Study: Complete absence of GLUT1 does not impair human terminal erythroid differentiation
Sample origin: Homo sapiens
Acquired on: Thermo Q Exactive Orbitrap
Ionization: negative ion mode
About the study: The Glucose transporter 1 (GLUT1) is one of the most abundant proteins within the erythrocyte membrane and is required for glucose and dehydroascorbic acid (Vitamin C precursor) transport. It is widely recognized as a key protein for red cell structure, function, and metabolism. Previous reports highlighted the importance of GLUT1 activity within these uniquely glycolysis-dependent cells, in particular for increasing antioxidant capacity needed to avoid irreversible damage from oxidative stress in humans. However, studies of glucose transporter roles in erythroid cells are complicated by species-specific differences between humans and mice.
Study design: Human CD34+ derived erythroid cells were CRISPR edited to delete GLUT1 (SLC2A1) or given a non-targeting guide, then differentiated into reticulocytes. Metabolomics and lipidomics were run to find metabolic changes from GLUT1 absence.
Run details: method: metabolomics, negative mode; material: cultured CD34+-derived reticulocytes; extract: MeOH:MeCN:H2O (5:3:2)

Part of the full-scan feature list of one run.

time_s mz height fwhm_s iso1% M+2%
93 83.0486 1.5e3 4 - -
93 182.9222 1.5e3 13 - -
93 136.8903 2.7e4 30 - -
93 96.9760 2.0e3 6 - -
93 445.0845 1.5e3 6 - -
94 150.8883 8.3e3 23 - -
94 74.9922 2.8e3 10 - -
94 351.2027 2.1e3 20 - -
94 123.9792 1.9e3 7 - -
94 144.1099 1.6e3 11 - -
94 746.1380 4.1e3 25 50 -
94 222.9550 2.9e3 11 - -
94 120.8954 1.7e3 5 - -
95 116.9710 1.7e4 21 - -
95 132.9803 8.0e3 19 - -
95 132.8988 5.9e3 13 - -
95 201.1125 5.7e3 6 - -
95 192.9639 3.5e3 7 - -
95 85.0028 2.3e3 9 - -
95 112.0025 2.0e3 6 - -
95 96.9206 1.9e3 9 - -
95 163.0601 1.9e3 14 - -
95 145.0606 1.8e3 9 - -
95 671.0990 1.8e3 11 - -
95 111.0437 1.8e3 6 - -
95 239.0867 1.5e3 8 - -
95 127.0499 1.5e3 9 - -
95 305.0789 2.1e3 7 - -
95 118.9423 2.1e3 7 - -
95 152.9148 1.7e3 13 - -
95 120.9534 1.6e3 5 - -
96 141.0162 1.4e4 2 - -
96 132.8665 2.2e3 7 - -
96 272.9315 1.7e3 6 - -
96 326.9090 1.5e3 9 - -
96 166.9094 1.5e3 4 - -
96 102.9473 4.1e3 11 - -
96 731.1767 2.0e3 24 - -
96 126.9037 1.7e3 10 - -
96 316.9267 1.7e3 5 - -
